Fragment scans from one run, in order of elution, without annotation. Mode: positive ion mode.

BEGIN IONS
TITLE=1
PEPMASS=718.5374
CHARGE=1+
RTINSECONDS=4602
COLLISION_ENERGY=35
577.5610 100
578.5668 56
701.2921 1
END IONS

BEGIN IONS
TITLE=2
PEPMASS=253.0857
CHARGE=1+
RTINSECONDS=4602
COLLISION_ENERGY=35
129.0857 3
136.9866 4
141.0377 3
147.1145 5
148.9653 6
151.0343 100
152.0190 7
152.9496 3
167.1752 5
177.0714 4
178.8732 3
183.1470 4
188.9901 3
197.0785 8
206.9731 11
211.1626 10
216.9995 12
225.2194 12
235.1564 58
238.1909 27
239.0952 4
246.9229 11
END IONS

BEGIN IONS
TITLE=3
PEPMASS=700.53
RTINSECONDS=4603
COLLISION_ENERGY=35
266.2999 7
269.2194 1
337.3056 26
362.4084 2
364.3372 100
390.3460 2
543.9845 2
646.0139 1
665.2676 1
680.9348 1
682.5899 12
683.4201 19
697.6345 1
END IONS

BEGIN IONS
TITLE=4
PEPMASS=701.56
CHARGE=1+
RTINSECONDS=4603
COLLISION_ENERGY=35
251.0997 3
266.2936 8
311.2589 2
336.2618 2
337.2835 24
338.3912 5
339.6841 1
353.1396 3
362.1343 3
364.2145 100
365.3321 48
389.4503 1
578.0978 1
640.0477 2
665.4675 1
673.5577 1
683.6289 30
684.4892 17
END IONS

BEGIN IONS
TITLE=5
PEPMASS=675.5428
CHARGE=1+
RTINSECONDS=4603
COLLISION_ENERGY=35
271.3211 6
334.8112 8
367.2855 10
408.3697 15
413.3750 5
414.2940 12
448.3364 5
458.1866 10
484.9738 8
535.5753 8
545.4377 5
573.6390 6
597.1281 18
599.0610 12
617.5568 25
625.0280 9
627.8348 5
639.8917 11
657.4888 36
658.4521 100
659.5235 17
663.5671 37
END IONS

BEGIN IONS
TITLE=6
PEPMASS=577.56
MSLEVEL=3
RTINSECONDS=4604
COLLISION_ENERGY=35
163.0333 6
169.1055 5
219.3247 8
221.1331 31
237.1729 26
239.2127 38
247.2617 57
251.3954 6
257.4608 30
263.3171 38
265.2314 100
313.5993 16
321.0411 33
395.3659 4
419.4131 8
485.2501 11
503.6226 71
END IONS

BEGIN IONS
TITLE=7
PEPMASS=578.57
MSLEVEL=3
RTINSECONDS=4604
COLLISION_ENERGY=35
165.0284 21
191.2738 2
221.2237 5
233.3670 2
237.3180 13
239.1131 29
247.1990 20
249.5236 4
263.0919 5
265.2807 100
266.3386 15
267.0659 2
321.2509 21
341.5255 2
431.3624 3
503.6637 28
504.4357 10
516.6644 1
END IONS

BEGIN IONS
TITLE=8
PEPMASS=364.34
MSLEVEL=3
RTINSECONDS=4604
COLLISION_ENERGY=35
266.3730 100
END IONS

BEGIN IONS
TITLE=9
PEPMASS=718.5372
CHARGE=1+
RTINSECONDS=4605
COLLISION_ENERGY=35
577.5536 100
578.5676 35
701.4835 1
END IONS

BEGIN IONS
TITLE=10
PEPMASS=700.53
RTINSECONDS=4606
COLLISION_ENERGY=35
269.2200 2
294.9414 2
313.0546 2
337.2415 24
364.2817 100
364.9445 1
682.5820 10
683.3818 17
END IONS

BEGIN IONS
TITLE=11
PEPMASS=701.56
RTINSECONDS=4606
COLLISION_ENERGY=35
267.3138 3
295.1014 1
337.4178 16
338.2650 11
362.0403 3
364.2542 100
365.3318 33
388.4492 1
390.2462 1
391.7908 1
495.3282 3
508.2076 1
619.9619 1
635.5055 3
640.1426 1
656.3625 2
666.0096 1
669.1357 3
670.9576 2
682.5166 10
683.5797 18
684.4718 10
END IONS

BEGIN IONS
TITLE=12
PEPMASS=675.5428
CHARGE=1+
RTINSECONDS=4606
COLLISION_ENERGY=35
312.1403 52
389.8799 23
447.1014 28
523.3569 22
529.4301 38
555.4554 60
559.3049 62
567.5467 36
588.0735 58
600.6318 81
605.1575 25
611.1750 89
632.6090 15
635.5640 49
658.5869 93
667.6630 100
END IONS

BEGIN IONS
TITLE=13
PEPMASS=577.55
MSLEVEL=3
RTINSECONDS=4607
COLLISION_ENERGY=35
205.3833 4
219.1919 3
221.3441 9
237.4534 2
239.1399 22
247.1669 19
257.4888 5
265.3307 100
285.2381 4
303.4704 20
305.3781 3
313.5685 3
321.1982 17
321.8190 5
339.2834 14
341.4442 3
503.6296 26
END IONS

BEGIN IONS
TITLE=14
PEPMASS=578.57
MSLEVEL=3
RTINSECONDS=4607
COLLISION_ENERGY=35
164.9794 16
177.2095 9
191.1668 8
209.0630 9
238.1942 10
239.3018 23
240.1797 6
247.1770 21
248.2438 25
265.2642 100
266.4181 42
303.2781 8
314.3802 9
322.4648 7
338.8765 11
503.6474 10
504.4492 15
542.6734 5
END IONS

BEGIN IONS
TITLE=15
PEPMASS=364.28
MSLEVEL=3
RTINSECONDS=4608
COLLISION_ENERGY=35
266.3924 100
END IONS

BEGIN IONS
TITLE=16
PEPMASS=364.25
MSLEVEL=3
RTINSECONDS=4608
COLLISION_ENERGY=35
266.4043 100
284.2978 1
END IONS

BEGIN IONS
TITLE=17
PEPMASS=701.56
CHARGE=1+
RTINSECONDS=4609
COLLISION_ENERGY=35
225.1659 3
235.2086 1
267.3317 8
270.0604 1
337.3036 23
349.1570 2
362.1570 3
364.3272 100
365.3857 37
390.2872 4
415.0474 2
427.3123 2
486.5513 1
507.4312 3
553.1897 3
570.4789 2
611.5435 1
656.0007 2
665.3711 4
682.6418 8
683.5692 20
684.3574 19
END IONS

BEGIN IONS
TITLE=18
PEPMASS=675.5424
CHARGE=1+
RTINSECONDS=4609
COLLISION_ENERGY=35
315.9844 10
321.1980 8
412.5046 8
426.9183 7
466.3658 6
477.8434 13
480.4524 4
507.2695 8
519.2201 12
524.6538 20
533.6275 9
565.6649 4
598.1252 4
599.2536 9
607.4299 12
633.5548 8
641.3736 18
643.8527 44
648.8592 4
657.1789 35
658.0852 100
658.8922 31
END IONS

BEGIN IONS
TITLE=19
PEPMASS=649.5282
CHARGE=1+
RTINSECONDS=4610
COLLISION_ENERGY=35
184.0892 100
255.1028 17
313.0835 11
326.9337 8
345.3749 9
419.4744 13
423.7780 6
464.5480 7
491.3405 7
516.9387 16
528.4747 11
542.9473 13
575.1378 25
584.7634 39
586.5184 12
591.2725 14
603.7139 18
605.3940 13
613.3481 26
630.5529 14
635.3521 22
640.3204 26
END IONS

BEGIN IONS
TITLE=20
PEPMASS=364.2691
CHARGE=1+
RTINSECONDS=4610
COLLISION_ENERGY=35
113.0417 12
127.0702 5
148.9881 9
160.9249 5
165.1141 5
185.9288 6
200.9524 5
237.2619 8
241.1832 15
257.1045 8
262.1714 5
277.0219 7
295.2534 12
311.1720 11
314.9976 7
318.2345 12
331.3708 7
334.0536 6
335.0100 4
346.1667 100
346.8850 46
355.1178 16
END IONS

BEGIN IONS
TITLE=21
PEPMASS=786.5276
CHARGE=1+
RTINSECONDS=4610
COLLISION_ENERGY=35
341.3577 1
357.1097 2
459.6639 2
539.5712 2
582.7159 2
600.4115 4
601.5727 100
716.1516 3
727.1502 2
733.0154 3
END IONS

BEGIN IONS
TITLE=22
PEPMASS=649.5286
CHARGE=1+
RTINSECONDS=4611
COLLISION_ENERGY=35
184.0473 100
197.9263 4
301.1899 2
327.3145 2
405.1202 2
439.8224 2
505.7736 3
510.4153 2
513.8887 2
515.3399 1
535.5074 7
551.7842 2
560.6269 3
579.4240 3
583.1490 6
590.6900 6
593.3933 2
615.4116 5
630.8871 9
631.6784 44
632.5443 2
END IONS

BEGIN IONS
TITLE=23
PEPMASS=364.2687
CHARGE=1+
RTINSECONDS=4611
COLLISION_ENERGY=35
109.0266 69
133.0033 35
136.8373 26
147.1534 16
151.1995 26
165.1805 24
177.0063 10
212.2290 11
241.0989 16
250.9841 16
346.1622 100
347.2566 31
END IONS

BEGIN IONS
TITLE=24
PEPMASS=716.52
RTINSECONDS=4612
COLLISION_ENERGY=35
270.9471 1
295.0325 1
311.3236 1
420.1766 1
570.8087 1
575.6321 100
602.3131 1
613.9186 3
639.5974 5
656.7285 1
672.3137 2
688.2137 1
697.5353 1
698.5270 3
699.3015 8
END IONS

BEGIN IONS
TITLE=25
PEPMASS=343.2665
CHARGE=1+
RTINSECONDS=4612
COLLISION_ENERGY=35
210.8724 1
307.2917 3
311.9734 2
325.2574 100
END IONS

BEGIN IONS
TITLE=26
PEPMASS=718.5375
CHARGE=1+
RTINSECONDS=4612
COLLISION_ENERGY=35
298.2206 1
355.1143 1
380.8166 1
436.2336 1
557.2585 1
577.4923 21
578.6038 100
579.6019 63
682.3097 3
686.6199 12
702.2978 3
END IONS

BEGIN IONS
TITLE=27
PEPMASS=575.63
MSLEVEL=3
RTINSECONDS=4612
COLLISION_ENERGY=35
175.1302 19
191.2161 8
263.3103 12
265.3266 57
293.2036 17
313.1895 16
319.3726 44
321.2883 17
339.3278 100
464.4604 17
501.5112 30
END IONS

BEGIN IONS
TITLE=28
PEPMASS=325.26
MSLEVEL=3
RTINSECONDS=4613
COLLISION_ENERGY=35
102.7922 5
108.9753 4
116.9959 5
121.0515 5
128.7840 7
130.6917 7
140.9991 7
169.0534 6
171.0567 9
182.9597 11
184.9494 10
187.1499 5
194.9892 7
205.4579 7
211.1613 20
223.3204 5
225.1837 19
229.1498 6
247.1923 54
279.2917 16
283.3878 6
307.3042 100
END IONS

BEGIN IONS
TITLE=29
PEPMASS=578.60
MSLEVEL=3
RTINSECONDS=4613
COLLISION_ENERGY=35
221.2495 31
237.2243 35
239.0742 58
245.3178 39
265.4892 100
475.9626 62
505.0267 19
END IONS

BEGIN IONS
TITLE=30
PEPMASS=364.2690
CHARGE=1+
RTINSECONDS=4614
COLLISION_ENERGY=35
154.0285 3
165.0491 5
170.1667 6
173.0668 4
175.0435 7
182.9562 5
199.1140 8
206.9597 8
237.0675 16
244.0758 8
290.3495 8
297.0485 4
305.2742 3
319.3510 5
321.2176 11
322.9171 3
327.2884 6
328.3001 10
333.1395 5
345.2563 4
346.2934 100
347.3203 20
END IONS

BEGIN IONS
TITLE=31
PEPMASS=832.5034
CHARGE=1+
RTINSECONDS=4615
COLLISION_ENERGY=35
269.2273 4
309.3288 4
353.1995 5
387.2045 4
431.3448 4
444.9210 5
447.0640 6
490.9698 5
529.2457 5
551.5404 5
577.4510 3
584.2493 4
683.4484 6
698.5903 6
708.1127 5
711.1057 4
727.2220 3
773.2722 7
796.5142 8
813.8538 6
814.7127 11
815.4120 100
END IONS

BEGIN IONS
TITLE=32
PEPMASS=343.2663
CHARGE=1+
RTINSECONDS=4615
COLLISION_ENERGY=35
307.3264 3
325.2527 100
END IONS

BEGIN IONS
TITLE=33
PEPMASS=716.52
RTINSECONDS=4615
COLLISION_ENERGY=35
237.2250 1
250.2694 1
313.2742 1
463.6547 1
536.0457 1
575.5766 100
605.8879 3
611.4596 7
671.3773 3
680.3626 3
681.4825 3
688.5944 4
699.1360 8
708.0307 1
END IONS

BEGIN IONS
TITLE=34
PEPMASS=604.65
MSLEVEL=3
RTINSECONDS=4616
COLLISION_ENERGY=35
176.9040 10
265.3679 100
266.3895 84
285.0012 27
303.0222 9
322.5748 15
340.3712 31
418.4804 5
492.6584 6
529.6172 11
530.6187 25
END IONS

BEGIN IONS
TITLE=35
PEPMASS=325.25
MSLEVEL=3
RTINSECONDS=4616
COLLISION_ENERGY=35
94.9090 4
120.6677 3
123.0007 5
131.0116 6
142.9229 4
150.8474 4
155.2324 3
159.2310 3
169.2129 4
173.1800 3
182.9943 6
185.1242 6
187.0885 3
197.1709 4
217.4160 3
222.8661 3
225.1512 16
236.9948 4
247.2923 44
289.1604 4
307.2607 100
309.3658 5
END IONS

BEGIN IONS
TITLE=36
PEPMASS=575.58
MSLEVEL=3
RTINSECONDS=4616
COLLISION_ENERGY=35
165.1001 9
182.9199 44
187.3072 29
237.3699 36
239.2695 68
245.2288 9
247.0346 42
265.1889 64
311.3631 100
313.5013 14
325.2557 11
339.4506 78
501.4351 56
END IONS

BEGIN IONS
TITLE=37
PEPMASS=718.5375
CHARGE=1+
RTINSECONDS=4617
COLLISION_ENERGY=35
576.8196 16
577.5639 100
END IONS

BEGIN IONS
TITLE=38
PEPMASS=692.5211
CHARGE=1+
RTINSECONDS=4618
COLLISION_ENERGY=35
549.4520 1
551.4647 100
560.8813 1
END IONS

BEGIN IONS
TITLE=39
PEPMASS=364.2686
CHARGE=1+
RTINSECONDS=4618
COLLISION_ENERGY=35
125.0990 11
132.9272 11
134.9945 11
150.8689 15
153.1324 10
193.0041 50
201.1776 18
235.2505 23
279.2805 20
295.0958 41
306.3745 15
307.1366 8
327.9730 14
328.9172 52
343.3359 23
346.3175 100
347.2207 22
354.9033 75
END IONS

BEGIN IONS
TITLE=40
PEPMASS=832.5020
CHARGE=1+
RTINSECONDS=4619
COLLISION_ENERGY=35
269.1650 7
277.0476 3
308.8897 4
313.1269 3
343.1346 9
353.3702 4
382.9208 5
400.9404 21
445.2025 7
447.2890 11
534.8678 4
560.6442 4
595.2069 5
683.3552 6
709.3949 8
711.1967 11
721.6099 22
746.0703 11
756.3135 8
785.5555 4
796.3183 8
815.2597 100
END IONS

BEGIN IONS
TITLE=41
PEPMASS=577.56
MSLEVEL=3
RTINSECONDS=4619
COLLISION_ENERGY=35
167.4222 4
177.4141 6
179.1230 2
198.8897 3
219.3219 5
221.1005 8
233.2491 3
237.2469 8
239.0551 43
247.1515 19
265.1976 100
266.3346 3
297.3856 10
313.3268 3
314.4289 3
319.2132 5
321.3083 9
323.6676 4
339.5936 4
464.8790 2
503.6661 7
521.5229 6
END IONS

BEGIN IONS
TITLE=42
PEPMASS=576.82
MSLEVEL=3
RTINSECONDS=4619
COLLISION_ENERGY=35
164.9666 8
221.1040 6
239.1230 11
244.8788 14
247.2224 10
265.4010 100
297.3815 8
312.3179 9
313.3363 12
321.2528 21
323.4512 3
339.3362 3
419.7380 6
END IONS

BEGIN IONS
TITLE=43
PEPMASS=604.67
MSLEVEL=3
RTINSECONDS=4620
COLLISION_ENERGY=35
189.9992 8
216.3789 8
220.3727 14
247.3602 14
248.4385 6
265.3188 65
266.2357 100
321.5250 7
322.3031 50
324.5425 13
339.1794 14
367.4938 10
414.5340 12
529.6522 9
END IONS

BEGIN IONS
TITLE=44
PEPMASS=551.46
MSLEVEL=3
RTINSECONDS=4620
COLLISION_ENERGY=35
179.0584 10
188.1242 35
211.2773 100
239.2354 61
267.0080 22
END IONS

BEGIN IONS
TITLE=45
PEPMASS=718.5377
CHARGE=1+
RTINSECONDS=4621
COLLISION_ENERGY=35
577.5851 100
645.1191 1
END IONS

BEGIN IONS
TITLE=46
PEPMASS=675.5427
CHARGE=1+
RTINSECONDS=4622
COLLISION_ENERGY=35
333.0934 2
362.4404 7
364.4131 5
431.4518 2
465.7839 9
472.4811 8
492.3677 4
513.4234 5
514.5103 7
524.2674 7
555.1786 7
562.5674 3
590.6414 2
640.0551 7
657.5950 100
658.6696 29
664.8008 3
END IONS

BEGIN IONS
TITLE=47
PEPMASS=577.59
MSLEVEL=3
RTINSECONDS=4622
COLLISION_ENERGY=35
177.3151 9
179.1269 4
187.0659 3
205.0023 3
218.9919 6
237.6356 5
238.7084 28
239.3560 45
246.6618 4
247.2744 15
248.4413 6
263.1975 4
265.3031 100
266.1754 4
275.4330 5
295.1840 4
303.2981 6
321.2999 14
361.4689 4
502.8304 10
503.7767 8
521.5635 5
END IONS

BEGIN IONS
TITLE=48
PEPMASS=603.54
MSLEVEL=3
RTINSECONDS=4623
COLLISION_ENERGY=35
173.1801 3
191.2127 1
209.2430 1
219.1643 2
229.2793 4
237.1627 3
247.2261 46
265.2983 100
285.5440 1
287.1977 3
303.0709 3
321.3968 18
338.3524 2
339.4306 22
417.3959 2
431.5804 1
433.5729 1
465.5479 5
511.6038 16
529.6936 25
547.6825 5
567.8187 6
END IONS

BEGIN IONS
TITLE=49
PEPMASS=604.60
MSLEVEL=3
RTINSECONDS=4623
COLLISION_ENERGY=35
185.2318 3
192.5076 5
209.0670 3
219.1377 20
230.5045 4
231.2464 7
247.4027 20
265.1979 100
266.3340 69
277.5078 8
304.3219 9
315.5668 7
321.5138 3
322.4672 22
323.5403 3
339.4705 36
340.4200 16
342.2693 8
441.6497 20
530.1798 37
530.8077 17
540.8347 4
END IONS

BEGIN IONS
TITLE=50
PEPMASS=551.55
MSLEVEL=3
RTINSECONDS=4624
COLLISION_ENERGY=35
149.7174 9
211.2798 14
236.7339 16
238.7337 59
239.3957 58
266.7776 12
267.4889 22
285.2478 22
295.4294 20
314.5193 100
402.8827 8
END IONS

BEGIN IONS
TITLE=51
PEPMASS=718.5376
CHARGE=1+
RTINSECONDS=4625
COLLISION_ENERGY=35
576.9631 15
577.6010 100
END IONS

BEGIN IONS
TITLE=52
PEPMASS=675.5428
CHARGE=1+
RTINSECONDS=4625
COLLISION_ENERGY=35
293.2238 6
317.0998 8
387.7648 9
392.2368 11
474.5566 3
479.4376 5
490.0515 9
492.8831 8
513.3755 27
520.3218 6
523.4529 8
534.6602 4
552.9617 7
570.5175 32
594.7495 4
606.4226 6
614.2725 5
643.8771 3
647.5898 31
654.0156 10
657.4226 100
658.3903 5
END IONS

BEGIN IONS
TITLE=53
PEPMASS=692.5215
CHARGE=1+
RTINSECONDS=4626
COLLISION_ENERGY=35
550.4487 3
551.5313 100
593.5737 1
674.3984 3
675.1729 1
END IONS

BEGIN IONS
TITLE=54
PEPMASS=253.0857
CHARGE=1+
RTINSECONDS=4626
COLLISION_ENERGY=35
94.9681 5
113.0125 5
128.9700 10
136.9129 6
150.9311 100
152.0464 5
152.8708 4
166.8951 3
179.1271 6
182.0810 3
185.0272 4
188.8848 4
195.1886 5
197.0233 6
204.1619 3
207.2199 9
211.1770 9
217.2277 21
223.1839 5
225.1921 15
235.2536 38
237.8742 34
END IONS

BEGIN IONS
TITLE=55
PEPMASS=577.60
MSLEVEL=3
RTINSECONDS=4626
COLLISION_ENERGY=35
186.9852 17
191.1659 24
239.0750 27
265.3334 100
266.8914 15
291.4042 11
293.3993 20
295.2263 10
311.3208 12
503.3841 56
END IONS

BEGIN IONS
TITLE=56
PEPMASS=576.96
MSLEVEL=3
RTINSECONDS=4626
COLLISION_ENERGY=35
179.0688 8
181.1000 14
219.4035 7
221.4342 5
239.0477 17
247.2986 23
264.2598 12
265.2488 100
297.1853 6
320.6388 12
321.5549 11
340.1418 5
341.5539 7
485.6511 20
503.3506 29
END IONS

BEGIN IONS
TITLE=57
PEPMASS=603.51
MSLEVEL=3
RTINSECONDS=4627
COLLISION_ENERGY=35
177.1658 4
189.2859 11
247.3306 32
265.3203 100
279.3668 3
321.2907 26
323.5214 3
339.3757 38
387.3641 10
397.6472 10
439.6264 23
529.5143 29
END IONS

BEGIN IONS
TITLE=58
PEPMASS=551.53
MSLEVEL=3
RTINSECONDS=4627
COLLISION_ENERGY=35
239.0680 32
267.3780 55
436.2430 35
530.4177 100
END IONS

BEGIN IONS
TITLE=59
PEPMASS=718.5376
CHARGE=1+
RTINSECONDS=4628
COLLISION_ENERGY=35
577.5745 100
578.5574 93
END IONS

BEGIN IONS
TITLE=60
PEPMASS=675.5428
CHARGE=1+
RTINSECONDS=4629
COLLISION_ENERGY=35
279.3437 3
293.1042 6
364.3450 4
365.1816 5
410.2553 5
420.4864 4
428.9526 5
438.0914 3
441.7632 4
455.6529 4
459.4682 4
509.8430 5
513.5162 9
549.0533 5
587.7200 3
597.1376 3
607.3998 6
614.4265 19
615.7129 8
633.4830 3
644.2867 4
657.5925 100
END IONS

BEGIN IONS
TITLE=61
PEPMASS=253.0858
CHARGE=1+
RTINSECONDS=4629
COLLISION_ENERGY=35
128.8875 19
147.0879 5
150.9965 100
151.9221 16
161.0505 7
167.0139 10
169.0449 11
175.1475 8
181.9524 6
183.0964 9
185.1685 13
193.1536 12
196.9979 17
211.1259 7
217.1176 30
220.9134 6
224.1802 6
225.1642 31
226.2568 6
235.1270 65
236.0860 10
237.8370 62
END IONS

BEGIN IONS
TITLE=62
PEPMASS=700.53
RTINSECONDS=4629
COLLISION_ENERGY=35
337.3797 35
339.4084 3
364.3759 100
433.4624 3
460.4576 3
473.6806 1
559.4286 6
569.5379 2
579.3642 1
603.5543 4
626.4401 1
639.2103 2
670.6434 2
671.3657 2
682.7953 9
683.4888 5
END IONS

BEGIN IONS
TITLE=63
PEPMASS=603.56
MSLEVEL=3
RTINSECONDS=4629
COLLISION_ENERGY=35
195.2811 3
205.4552 2
247.2132 20
261.0642 3
265.3835 100
271.0935 2
280.1029 3
293.4804 6
321.3600 8
323.5668 5
339.3129 15
349.3954 1
393.6583 1
413.0156 3
491.6161 2
511.2720 3
527.8256 5
529.6080 7
531.6436 4
539.9126 4
547.4789 3
558.1447 7
END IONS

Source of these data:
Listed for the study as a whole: food metagenome, blank sample
Acquired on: LTQ-FT (Thermo Fisher Scientific)
Sample: food: Cheeses (processed); organism: food metagenome
Project: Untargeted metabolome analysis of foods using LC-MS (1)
